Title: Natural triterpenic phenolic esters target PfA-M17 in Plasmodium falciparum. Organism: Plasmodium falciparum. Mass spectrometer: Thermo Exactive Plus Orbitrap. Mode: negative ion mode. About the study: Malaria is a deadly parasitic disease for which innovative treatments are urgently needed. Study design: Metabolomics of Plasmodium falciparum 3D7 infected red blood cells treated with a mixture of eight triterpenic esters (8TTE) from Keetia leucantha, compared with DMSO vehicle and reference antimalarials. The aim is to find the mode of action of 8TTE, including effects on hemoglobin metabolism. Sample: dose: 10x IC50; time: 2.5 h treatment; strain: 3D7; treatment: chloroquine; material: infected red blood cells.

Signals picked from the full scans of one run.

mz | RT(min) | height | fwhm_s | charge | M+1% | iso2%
218.139 | 14.14 | 3.7e6 | 10 | - | - | -
189.076 | 14.14 | 6.3e5 | 15 | - | - | -
200.985 | 14.14 | 4.6e5 | 6 | - | - | -
158.118 | 14.15 | 2.2e6 | 28 | 1 | 9 | -
273.072 | 14.15 | 1.9e6 | 5 | 1 | 13 | -
230.175 | 14.15 | 9.3e5 | 45 | - | - | -
372.901 | 14.18 | 1.1e6 | 92 | - | - | -
276.987 | 14.18 | 1.0e6 | 3 | - | - | -
232.118 | 14.18 | 4.8e5 | 59 | - | - | -
196.938 | 14.19 | 1.3e6 | 60 | - | - | -
260.149 | 14.19 | 1.3e6 | 32 | 1 | 16 | -
246.170 | 14.19 | 9.7e5 | 45 | 1 | 13 | -
268.191 | 14.19 | 7.9e5 | 20 | 1 | 15 | -
200.128 | 14.19 | 6.8e5 | 13 | - | - | -
219.142 | 14.19 | 4.6e5 | 30 | - | - | -
163.039 | 14.19 | 4.2e5 | 8 | - | - | -
161.081 | 14.22 | 2.7e6 | 9 | 1 | 8 | -
452.951 | 14.25 | 1.2e6 | 6 | 1 | 7 | -
777.947 | 14.25 | 9.9e5 | 6 | 1 | 15 | -
303.082 | 14.26 | 3.9e6 | 5 | 1 | 12 | 2
316.059 | 14.26 | 5.2e5 | 5 | - | - | -
853.048 | 14.26 | 4.6e5 | 5 | 1 | 22 | -
427.017 | 14.26 | 4.3e5 | 6 | - | - | -
443.384 | 14.27 | 6.6e5 | 13 | - | - | -
203.092 | 14.27 | 4.2e5 | 19 | - | - | -
391.308 | 14.28 | 1.8e6 | 13 | 1 | 22 | 31
272.222 | 14.28 | 7.9e5 | 10 | 1 | 18 | -
401.014 | 14.29 | 1.0e6 | 5 | 1 | 12 | -
304.077 | 14.29 | 8.8e5 | 6 | 1 | 11 | -
501.426 | 14.29 | 5.7e5 | 6 | 1 | 31 | -
355.332 | 14.30 | 8.9e5 | 13 | - | - | -
378.248 | 14.30 | 4.1e5 | 7 | - | - | -
511.410 | 14.31 | 6.7e5 | 7 | 1 | 35 | -
317.098 | 14.31 | 5.8e5 | 6 | 1 | 21 | -
217.088 | 14.31 | 4.4e5 | 9 | - | - | -
157.086 | 14.32 | 2.3e6 | 10 | 1 | 9 | -
304.175 | 14.33 | 2.1e6 | 13 | - | - | -
388.233 | 14.33 | 6.3e5 | 11 | - | - | -
182.988 | 14.36 | 2.8e6 | 5 | - | - | -
289.067 | 14.37 | 8.4e5 | 5 | - | - | -
378.096 | 14.37 | 8.3e5 | 5 | 1 | 16 | -
286.238 | 14.38 | 4.1e6 | 9 | 1 | 16 | -
196.975 | 14.38 | 6.4e5 | 5 | - | - | -
261.133 | 14.38 | 4.6e5 | 47 | 1 | 12 | -
248.022 | 14.41 | 1.3e6 | 5 | 1 | 8 | -
306.047 | 14.41 | 1.1e6 | 2 | - | - | -
215.175 | 14.41 | 4.9e5 | 31 | 1 | 12 | -
157.050 | 14.43 | 4.4e5 | 7 | - | - | -
303.082 | 14.44 | 1.9e6 | 6 | 1 | 12 | -
377.134 | 14.44 | 6.9e5 | 5 | 1 | 19 | -
200.165 | 14.44 | 4.4e5 | 61 | - | - | -
212.128 | 14.45 | 6.7e5 | 20 | - | - | -
211.097 | 14.45 | 5.2e5 | 7 | 1 | 11 | -
598.049 | 14.46 | 6.3e5 | 5 | 1 | 19 | -
481.007 | 14.46 | 5.6e5 | 6 | 1 | 15 | -
158.081 | 14.46 | 5.2e5 | 9 | - | - | -
410.026 | 14.47 | 6.4e5 | 5 | 1 | 12 | -
163.039 | 14.47 | 5.3e5 | 6 | - | - | -
182.988 | 14.49 | 4.2e6 | 10 | 1 | 3 | -
355.259 | 14.49 | 3.0e6 | 10 | 1 | 20 | -
233.102 | 14.50 | 2.0e6 | 62 | - | - | -
243.009 | 14.50 | 6.7e5 | 21 | - | - | -
112.985 | 14.50 | 6.2e5 | 27 | - | - | -
329.280 | 14.51 | 9.3e5 | 25 | - | - | -
169.048 | 14.53 | 8.0e5 | 45 | 1 | 7 | -
427.177 | 14.53 | 4.5e5 | 6 | 2 | 40 | -
170.118 | 14.57 | 9.7e5 | 49 | - | - | -
192.139 | 14.57 | 4.1e5 | 26 | - | - | -
172.097 | 14.58 | 3.9e6 | 3 | - | - | -
174.952 | 14.58 | 4.8e5 | 25 | - | - | -
224.056 | 14.58 | 4.7e5 | 5 | - | - | -
129.055 | 14.60 | 2.4e6 | 6 | 1 | 7 | -
316.060 | 14.60 | 7.2e5 | 5 | - | - | -
172.097 | 14.61 | 4.3e6 | 3 | 1 | 8 | -
268.131 | 14.61 | 2.5e6 | 14 | 1 | 11 | 35
141.016 | 14.61 | 2.1e6 | 65 | 1 | 5 | -
228.159 | 14.61 | 1.7e6 | 55 | 1 | 13 | -
127.076 | 14.61 | 1.4e6 | 23 | - | - | -
292.175 | 14.61 | 1.0e6 | 15 | 1 | 13 | -
256.227 | 14.61 | 5.9e5 | 10 | - | - | -
144.102 | 14.61 | 4.5e5 | 17 | - | - | -
305.080 | 14.62 | 4.3e5 | 5 | - | - | -
217.071 | 14.63 | 3.5e6 | 2 | - | - | -
317.061 | 14.63 | 4.9e5 | 5 | 1 | 13 | -
226.995 | 14.65 | 2.6e6 | 3 | 1 | 6 | -
300.180 | 14.65 | 7.3e5 | 14 | 1 | 15 | -
401.337 | 14.66 | 1.0e6 | 17 | 1 | 24 | -
341.038 | 14.67 | 1.3e6 | 5 | 1 | 12 | -
457.601 | 14.67 | 4.2e5 | 5 | 2 | 44 | -
208.133 | 14.69 | 2.1e6 | 9 | 1 | 13 | -
306.046 | 14.70 | 4.6e5 | 3 | - | - | -
244.154 | 14.71 | 1.6e6 | 32 | - | - | -
280.131 | 14.71 | 9.3e5 | 34 | 1 | 14 | 32
243.170 | 14.71 | 4.4e5 | 14 | - | - | -
187.060 | 14.72 | 7.0e5 | 5 | - | - | -
462.065 | 14.73 | 6.1e5 | 5 | 1 | 15 | -
224.056 | 14.74 | 8.6e5 | 5 | 1 | 11 | -
284.222 | 14.75 | 2.0e6 | 8 | 1 | 18 | -
143.071 | 14.75 | 1.4e6 | 7 | - | - | -
242.139 | 14.76 | 4.7e5 | 12 | 1 | 14 | -
481.007 | 14.77 | 7.8e5 | 6 | 1 | 13 | -
143.071 | 14.82 | 2.0e6 | 6 | 1 | 9 | -
230.139 | 14.82 | 6.9e5 | 7 | 1 | 13 | -
331.259 | 14.82 | 4.5e5 | 9 | 1 | 24 | -
404.264 | 14.82 | 6.5e5 | 7 | 1 | 24 | -
718.303 | 14.82 | 5.2e5 | 5 | 1 | 32 | -
343.097 | 14.83 | 7.7e5 | 7 | 1 | 13 | -
443.182 | 14.84 | 4.2e5 | 5 | 2 | 46 | -
286.238 | 14.85 | 2.9e6 | 8 | 1 | 18 | -
392.264 | 14.85 | 1.4e6 | 8 | 1 | 20 | -
203.109 | 14.85 | 1.0e6 | 7 | 1 | 9 | 30
333.191 | 14.85 | 7.5e5 | 7 | 1 | 16 | -
241.105 | 14.85 | 7.1e5 | 8 | 1 | 13 | -
327.197 | 14.85 | 4.6e5 | 5 | 1 | 22 | -
158.090 | 14.86 | 3.6e6 | 7 | - | - | -
317.196 | 14.86 | 5.9e5 | 6 | 1 | 18 | -
139.076 | 14.87 | 1.2e6 | 9 | 1 | 8 | -
191.092 | 14.88 | 2.8e6 | 5 | - | - | -
388.269 | 14.88 | 2.3e6 | 10 | 1 | 22 | 2
165.018 | 14.88 | 1.5e6 | 2 | - | - | -
315.180 | 14.88 | 9.0e5 | 5 | - | - | -
232.154 | 14.89 | 4.5e6 | 2 | - | - | -
282.206 | 14.89 | 3.3e6 | 7 | 1 | 19 | -
320.061 | 14.90 | 4.4e6 | 5 | 1 | 14 | 2
302.051 | 14.90 | 1.2e6 | 5 | 1 | 13 | -
386.253 | 14.90 | 7.1e5 | 11 | 1 | 25 | -
496.025 | 14.90 | 6.6e5 | 5 | 1 | 17 | -
156.074 | 14.91 | 2.5e6 | 6 | 1 | 4 | -
384.238 | 14.92 | 1.2e6 | 6 | 1 | 23 | -
388.233 | 14.92 | 4.8e5 | 6 | 1 | 24 | -
214.180 | 14.94 | 2.9e6 | 8 | - | - | -
187.097 | 14.94 | 1.9e6 | 16 | - | - | -
225.160 | 14.94 | 4.3e5 | 9 | 1 | 14 | -
224.128 | 14.95 | 4.4e5 | 10 | 1 | 16 | -
160.105 | 14.96 | 3.3e6 | 8 | - | - | -
316.212 | 14.97 | 1.9e6 | 10 | 1 | 18 | -
264.136 | 14.97 | 1.6e6 | 11 | 1 | 15 | 34
345.238 | 14.97 | 1.4e6 | 15 | 1 | 19 | -
242.212 | 14.97 | 1.1e6 | 9 | 1 | 15 | -
341.243 | 14.97 | 5.9e5 | 13 | - | - | -
191.092 | 14.98 | 2.6e6 | 18 | - | - | -
238.071 | 14.98 | 5.2e5 | 5 | 1 | 9 | -
198.113 | 14.99 | 6.6e5 | 44 | - | - | -
143.107 | 15.01 | 5.6e5 | 16 | 1 | 9 | 11
345.275 | 15.02 | 2.4e6 | 8 | 1 | 20 | -
226.144 | 15.02 | 2.0e6 | 7 | 1 | 13 | -
374.253 | 15.02 | 1.1e6 | 5 | 1 | 19 | -
286.165 | 15.02 | 7.7e5 | 7 | 1 | 14 | 14
378.248 | 15.02 | 4.4e5 | 5 | 1 | 22 | -
146.090 | 15.03 | 2.6e6 | 7 | 1 | 4 | -
247.118 | 15.05 | 5.6e5 | 6 | 1 | 12 | -
144.066 | 15.06 | 4.5e6 | 3 | 1 | 4 | -
406.243 | 15.06 | 7.1e5 | 8 | 1 | 23 | -
450.081 | 15.06 | 5.6e5 | 6 | 1 | 18 | -
319.175 | 15.06 | 4.7e5 | 6 | 1 | 16 | -
402.248 | 15.07 | 1.3e6 | 8 | 1 | 20 | -
347.170 | 15.08 | 1.5e6 | 5 | 1 | 18 | -
225.112 | 15.10 | 1.7e6 | 7 | 1 | 13 | -
188.092 | 15.11 | 1.9e6 | 2 | - | - | -
243.170 | 15.12 | 4.7e5 | 31 | 1 | 14 | -
258.206 | 15.13 | 9.8e5 | 9 | 1 | 16 | -
288.995 | 15.13 | 4.4e5 | 5 | - | - | -
610.111 | 15.14 | 3.2e6 | 6 | 1 | 22 | 7
304.552 | 15.15 | 3.2e6 | 5 | 2 | 22 | -
188.092 | 15.15 | 2.7e6 | 5 | 1 | 9 | -
217.071 | 15.15 | 1.1e6 | 2 | - | - | -
214.180 | 15.17 | 2.4e6 | 12 | - | - | -
172.097 | 15.18 | 1.2e6 | 14 | 1 | 10 | -
128.108 | 15.18 | 4.7e5 | 6 | 1 | 8 | -
217.071 | 15.20 | 3.2e6 | 4 | 1 | 10 | -
359.124 | 15.20 | 8.4e5 | 5 | 1 | 22 | -
156.945 | 15.22 | 3.1e6 | 23 | - | - | -
202.108 | 15.22 | 1.2e6 | 7 | 1 | 9 | -
189.076 | 15.22 | 8.9e5 | 7 | 1 | 8 | -
159.066 | 15.23 | 3.4e6 | 6 | 1 | 8 | -
287.197 | 15.23 | 5.0e5 | 9 | 1 | 16 | -
129.055 | 15.23 | 4.4e5 | 7 | - | - | -
503.958 | 15.24 | 1.0e6 | 6 | 1 | 11 | -
402.009 | 15.25 | 3.1e6 | 5 | 1 | 11 | 2
240.484 | 15.25 | 1.3e6 | 6 | - | - | -
137.024 | 15.26 | 3.4e6 | 2 | - | - | -
328.248 | 15.26 | 2.5e6 | 9 | 1 | 21 | -
579.025 | 15.26 | 2.3e6 | 5 | 1 | 16 | 5
657.939 | 15.26 | 2.0e6 | 5 | 1 | 11 | 4
354.982 | 15.26 | 9.0e5 | 5 | 1 | 7 | -
465.981 | 15.27 | 3.6e6 | 5 | 1 | 10 | 2
214.180 | 15.27 | 2.4e6 | 7 | - | - | -
396.993 | 15.27 | 1.0e6 | 5 | 1 | 10 | -
142.123 | 15.27 | 1.0e6 | 13 | 1 | 11 | -
302.232 | 15.27 | 8.0e5 | 7 | 1 | 16 | -
300.180 | 15.27 | 6.9e5 | 8 | 1 | 18 | -
142.087 | 15.27 | 5.6e5 | 8 | 1 | 7 | -
191.092 | 15.28 | 2.3e6 | 4 | - | - | -
171.066 | 15.28 | 1.4e6 | 6 | 1 | 9 | -
645.012 | 15.28 | 7.7e5 | 5 | 1 | 17 | -
322.002 | 15.28 | 7.5e5 | 5 | - | - | -
256.227 | 15.28 | 7.4e5 | 10 | - | - | -
169.086 | 15.28 | 5.4e5 | 6 | 1 | 11 | -
284.222 | 15.30 | 3.0e6 | 5 | 1 | 17 | -
300.217 | 15.30 | 8.2e5 | 6 | 1 | 16 | -
337.034 | 15.30 | 5.3e5 | 6 | 1 | 11 | -
275.168 | 15.30 | 4.2e5 | 19 | - | - | -
191.019 | 15.31 | 2.3e6 | 21 | - | - | -
354.973 | 15.31 | 6.9e5 | 4 | - | - | -
286.933 | 15.32 | 1.5e6 | 8 | - | - | -
747.934 | 15.32 | 9.7e5 | 3 | 1 | 14 | -
203.092 | 15.32 | 6.4e5 | 10 | - | - | -
388.943 | 15.32 | 5.7e5 | 6 | - | - | -
264.941 | 15.34 | 1.4e6 | 4 | 1 | 12 | -
264.981 | 15.34 | 1.1e6 | 3 | - | - | -
264.936 | 15.34 | 7.2e5 | 5 | - | - | -
250.121 | 15.34 | 4.7e5 | 11 | 1 | 19 | 36
184.985 | 15.34 | 1.5e6 | 6 | - | - | -
552.891 | 15.34 | 9.1e5 | 6 | 1 | 8 | -
264.338 | 15.34 | 5.3e5 | 5 | - | - | -
282.146 | 15.35 | 3.3e6 | 3 | - | - | -
274.165 | 15.35 | 2.7e6 | 19 | - | - | -
185.081 | 15.35 | 1.9e6 | 3 | - | - | -
706.872 | 15.35 | 1.7e6 | 5 | 1 | 12 | 7
241.318 | 15.35 | 1.6e6 | 6 | - | - | -
732.118 | 15.35 | 6.6e5 | 6 | 1 | 23 | -
162.982 | 15.35 | 5.7e5 | 2 | - | - | -
176.935 | 15.35 | 4.4e5 | 5 | - | - | -
926.019 | 15.35 | 4.2e5 | 4 | 1 | 20 | -
796.867 | 15.36 | 3.2e6 | 4 | 1 | 11 | 7
290.947 | 15.36 | 1.3e6 | 6 | - | - | -
982.081 | 15.36 | 6.9e5 | 5 | 1 | 33 | -
200.128 | 15.37 | 4.8e5 | 20 | - | - | -
787.939 | 15.39 | 1.9e6 | 4 | 1 | 18 | 6
303.191 | 15.39 | 1.9e6 | 16 | 1 | 18 | -
264.981 | 15.39 | 6.1e5 | 2 | - | - | -
182.118 | 15.39 | 4.2e5 | 9 | - | - | -
185.081 | 15.40 | 3.4e6 | 5 | 1 | 10 | -
290.160 | 15.40 | 8.0e5 | 7 | 1 | 14 | -
279.147 | 15.40 | 6.0e5 | 8 | 1 | 15 | 31
390.248 | 15.40 | 5.7e5 | 7 | 1 | 20 | -
262.121 | 15.40 | 5.0e5 | 9 | 1 | 14 | 38
266.115 | 15.41 | 5.7e5 | 7 | - | - | -
934.131 | 15.41 | 4.5e5 | 4 | 1 | 27 | -
244.154 | 15.42 | 4.4e6 | 6 | 1 | 13 | 2
175.097 | 15.42 | 9.1e5 | 6 | - | - | -
442.015 | 15.43 | 2.6e6 | 6 | - | - | -
286.165 | 15.43 | 1.5e6 | 10 | 1 | 14 | -
141.091 | 15.43 | 6.5e5 | 10 | 1 | 11 | -
240.976 | 15.44 | 1.9e6 | 5 | - | - | -
697.945 | 15.44 | 4.6e5 | 6 | - | - | -
966.925 | 15.44 | 4.4e5 | 4 | 1 | 18 | -
226.144 | 15.45 | 2.9e6 | 8 | 1 | 14 | -
658.923 | 15.45 | 2.2e6 | 5 | 1 | 12 | 6
547.731 | 15.45 | 1.8e6 | 5 | 2 | 55 | -
504.941 | 15.45 | 6.8e5 | 5 | - | - | -
420.259 | 15.45 | 6.8e5 | 15 | - | - | -
418.954 | 15.45 | 4.3e5 | 6 | - | - | -
306.191 | 15.46 | 2.8e6 | 9 | 1 | 14 | -
246.940 | 15.46 | 1.9e6 | 2 | - | - | -
155.071 | 15.46 | 1.5e6 | 9 | - | - | -
156.945 | 15.46 | 1.5e6 | 8 | - | - | -
141.016 | 15.46 | 9.1e5 | 11 | - | - | -
400.943 | 15.47 | 2.0e6 | 5 | 1 | 8 | 3
744.081 | 15.47 | 1.1e6 | 6 | 1 | 26 | -
229.143 | 15.47 | 4.2e5 | 24 | 1 | 20 | -
158.118 | 15.48 | 1.5e6 | 7 | 1 | 9 | -
371.537 | 15.48 | 8.0e5 | 5 | - | - | -
238.071 | 15.48 | 6.1e5 | 4 | 1 | 13 | -
199.968 | 15.48 | 4.5e5 | 6 | - | - | -
186.113 | 15.49 | 1.2e6 | 4 | 1 | 11 | -
343.259 | 15.49 | 7.7e5 | 13 | 1 | 19 | -
989.952 | 15.49 | 7.1e5 | 6 | 1 | 22 | 8
252.489 | 15.51 | 4.1e6 | 2 | - | - | -
289.164 | 15.51 | 2.1e6 | 9 | 1 | 15 | -
252.991 | 15.51 | 4.5e5 | 2 | - | - | -
376.078 | 15.52 | 4.5e5 | 5 | 2 | 27 | -
847.464 | 15.54 | 1.2e6 | 5 | 1 | 22 | -
771.944 | 15.54 | 6.9e5 | 7 | - | - | -
847.965 | 15.54 | 5.5e5 | 4 | 1 | 13 | -
506.017 | 15.56 | 5.1e5 | 6 | - | - | -
683.954 | 15.56 | 4.3e5 | 7 | 1 | 16 | -
401.014 | 15.57 | 4.8e5 | 6 | 1 | 14 | -
527.968 | 15.59 | 1.7e6 | 10 | 1 | 12 | -
620.423 | 15.59 | 5.7e5 | 6 | - | - | -
734.861 | 15.59 | 4.4e5 | 7 | 1 | 17 | -
479.202 | 15.60 | 4.6e5 | 7 | - | - | -
471.214 | 15.61 | 6.3e5 | 6 | 2 | 52 | -
366.927 | 15.61 | 5.9e5 | 8 | - | - | -
411.394 | 15.62 | 4.7e5 | 11 | - | - | -
357.275 | 15.62 | 4.4e5 | 14 | 1 | 24 | -
415.353 | 15.66 | 2.0e6 | 18 | 1 | 24 | 3
404.264 | 15.66 | 9.8e5 | 12 | 1 | 23 | 3
391.308 | 15.66 | 7.7e5 | 10 | 1 | 22 | 34
288.144 | 15.67 | 6.1e5 | 7 | 1 | 16 | -
286.238 | 15.69 | 4.3e6 | 18 | 1 | 17 | 1
298.238 | 15.69 | 2.5e6 | 9 | 1 | 19 | 2
428.130 | 15.69 | 1.0e6 | 7 | 2 | 39 | -
528.235 | 15.71 | 1.5e6 | 6 | 2 | 49 | -
344.243 | 15.71 | 5.4e5 | 13 | - | - | -
254.066 | 15.73 | 6.8e5 | 5 | 1 | 11 | -
282.207 | 15.74 | 8.3e5 | 32 | 1 | 18 | -
533.415 | 15.78 | 6.0e5 | 11 | 1 | 31 | 6
501.334 | 15.78 | 4.5e5 | 5 | 1 | 25 | -
256.227 | 15.79 | 2.3e6 | 7 | 1 | 16 | 1
300.253 | 15.79 | 1.2e6 | 9 | 1 | 17 | -
406.280 | 15.79 | 5.1e5 | 10 | 1 | 22 | -
652.209 | 15.80 | 9.1e5 | 6 | 1 | 29 | 7
325.601 | 15.80 | 7.5e5 | 6 | 2 | 30 | -
271.202 | 15.82 | 8.4e5 | 7 | 1 | 14 | -
427.123 | 15.82 | 7.0e5 | 5 | 2 | 37 | -
401.337 | 15.84 | 6.8e5 | 22 | 1 | 26 | -
272.222 | 15.85 | 1.4e6 | 7 | 1 | 16 | -
577.769 | 15.96 | 5.2e5 | 6 | 2 | 61 | -
428.130 | 15.97 | 4.4e5 | 5 | 2 | 42 | -
397.306 | 15.98 | 2.2e6 | 8 | 1 | 24 | 2
270.207 | 16.00 | 3.4e6 | 8 | 1 | 16 | 1
296.186 | 16.03 | 1.8e6 | 7 | 1 | 17 | -
356.207 | 16.03 | 5.4e5 | 8 | 1 | 18 | -
300.217 | 16.04 | 9.3e5 | 12 | 1 | 18 | -
268.227 | 16.05 | 1.2e6 | 8 | 1 | 18 | -
254.212 | 16.07 | 1.1e6 | 7 | 1 | 17 | -
345.238 | 16.09 | 7.2e5 | 44 | - | - | -
404.264 | 16.09 | 6.6e5 | 7 | 1 | 23 | -
395.290 | 16.14 | 7.4e5 | 12 | 1 | 23 | -
535.083 | 16.18 | 6.4e5 | 5 | 2 | 41 | -
273.181 | 16.19 | 8.3e5 | 8 | 1 | 14 | 4
445.327 | 16.20 | 5.4e5 | 8 | 1 | 25 | 4
388.269 | 16.20 | 4.8e5 | 14 | 1 | 24 | -
319.211 | 16.22 | 1.7e6 | 6 | 1 | 19 | -
432.259 | 16.24 | 9.0e5 | 7 | 1 | 23 | 3
261.133 | 16.26 | 1.7e6 | 7 | 1 | 13 | -
343.259 | 16.29 | 9.1e5 | 11 | 1 | 19 | -
594.003 | 16.30 | 6.1e5 | 11 | 1 | 15 | -
456.295 | 16.30 | 4.6e5 | 7 | 1 | 25 | -
270.170 | 16.30 | 4.2e5 | 8 | 1 | 16 | -
286.238 | 16.31 | 4.4e6 | 8 | 1 | 17 | 1
290.196 | 16.33 | 5.3e5 | 15 | 1 | 15 | -
296.186 | 16.33 | 5.3e5 | 10 | 1 | 16 | -
431.275 | 16.34 | 4.3e5 | 6 | 1 | 23 | -
264.244 | 16.36 | 6.9e5 | 12 | 1 | 18 | -
533.415 | 16.37 | 1.0e6 | 8 | 1 | 29 | -
314.196 | 16.38 | 1.3e6 | 8 | 1 | 18 | -
385.270 | 16.39 | 6.6e5 | 8 | 1 | 23 | -
476.369 | 16.40 | 2.2e6 | 8 | 1 | 27 | 3
808.116 | 16.40 | 1.2e6 | 6 | 1 | 27 | 5
403.554 | 16.40 | 9.8e5 | 5 | 2 | 26 | -
350.217 | 16.40 | 4.9e5 | 9 | 1 | 17 | -
306.191 | 16.40 | 4.4e5 | 9 | 1 | 16 | -
282.147 | 16.41 | 2.3e6 | 9 | 1 | 13 | 32
501.334 | 16.41 | 4.2e5 | 6 | 1 | 28 | 9
287.197 | 16.43 | 2.7e6 | 9 | 1 | 15 | -
387.285 | 16.43 | 8.7e5 | 12 | 1 | 21 | -
515.405 | 16.44 | 5.6e5 | 14 | 1 | 30 | 4
517.420 | 16.45 | 5.2e5 | 19 | 1 | 30 | -
268.227 | 16.46 | 2.5e6 | 8 | 1 | 18 | 1
270.243 | 16.46 | 1.4e6 | 8 | 1 | 17 | -
359.124 | 16.46 | 9.1e5 | 6 | 1 | 19 | -
258.170 | 16.49 | 2.7e6 | 7 | 1 | 14 | -
420.259 | 16.49 | 1.6e6 | 7 | 1 | 23 | 3
357.311 | 16.52 | 3.2e6 | 19 | 1 | 22 | 2
355.259 | 16.52 | 7.3e5 | 10 | 1 | 21 | -
393.288 | 16.52 | 5.8e5 | 13 | 1 | 22 | 29
299.233 | 16.52 | 4.9e5 | 15 | 1 | 17 | -
359.254 | 16.53 | 1.7e6 | 11 | 1 | 20 | 2
274.165 | 16.55 | 1.8e6 | 9 | 1 | 14 | -
259.165 | 16.56 | 1.1e6 | 12 | 1 | 15 | -
447.306 | 16.56 | 6.0e5 | 7 | 1 | 23 | -
634.319 | 16.57 | 2.3e6 | 8 | 1 | 33 | 6
270.170 | 16.60 | 4.3e5 | 9 | 1 | 16 | -
459.306 | 16.62 | 2.6e6 | 6 | 1 | 25 | 4
440.312 | 16.62 | 5.0e5 | 6 | 1 | 25 | -
570.447 | 16.62 | 4.2e5 | 7 | 1 | 36 | -
266.175 | 16.63 | 5.7e5 | 8 | 1 | 17 | -
351.264 | 16.66 | 5.3e5 | 10 | 1 | 26 | -
628.646 | 16.66 | 4.3e5 | 9 | 2 | 66 | -
547.431 | 16.70 | 2.5e6 | 9 | 1 | 31 | 6
272.186 | 16.70 | 7.3e5 | 12 | 1 | 16 | -
528.436 | 16.70 | 6.4e5 | 8 | 1 | 34 | -
355.295 | 16.71 | 6.4e5 | 10 | 1 | 23 | -
289.165 | 16.71 | 6.3e5 | 16 | - | - | -
302.196 | 16.71 | 5.8e5 | 16 | 1 | 16 | -
314.196 | 16.74 | 1.5e6 | 9 | 1 | 17 | -
545.415 | 16.74 | 5.9e5 | 7 | 1 | 35 | -
285.254 | 16.80 | 8.8e5 | 13 | 1 | 18 | -
258.134 | 16.81 | 5.2e5 | 8 | 1 | 14 | -
345.274 | 16.81 | 4.6e5 | 15 | 1 | 20 | -
559.394 | 16.85 | 7.3e5 | 9 | 1 | 29 | 7
533.415 | 16.86 | 4.3e5 | 7 | 1 | 31 | -
300.244 | 16.86 | 4.9e5 | 5 | - | - | -
343.259 | 16.87 | 1.6e6 | 20 | 1 | 19 | 2
584.499 | 16.87 | 4.9e5 | 7 | 1 | 37 | -
601.514 | 16.89 | 1.5e6 | 6 | 1 | 37 | 7
286.165 | 16.91 | 8.4e5 | 9 | 1 | 16 | -
459.379 | 16.92 | 2.0e6 | 7 | 1 | 29 | 4
302.259 | 16.92 | 1.0e6 | 9 | - | - | -
314.269 | 16.92 | 5.8e5 | 9 | 1 | 19 | -
544.431 | 16.92 | 5.3e5 | 7 | 1 | 33 | 6
445.698 | 16.96 | 2.3e6 | 7 | 2 | 48 | -
892.402 | 16.96 | 1.1e6 | 6 | 1 | 43 | 13
401.337 | 16.97 | 5.1e5 | 19 | 1 | 27 | -
261.133 | 17.00 | 2.3e6 | 7 | 1 | 14 | -
529.420 | 17.00 | 2.2e6 | 8 | 1 | 32 | 4
515.405 | 17.00 | 4.7e5 | 9 | 1 | 30 | -
387.285 | 17.01 | 1.0e6 | 7 | 1 | 23 | -
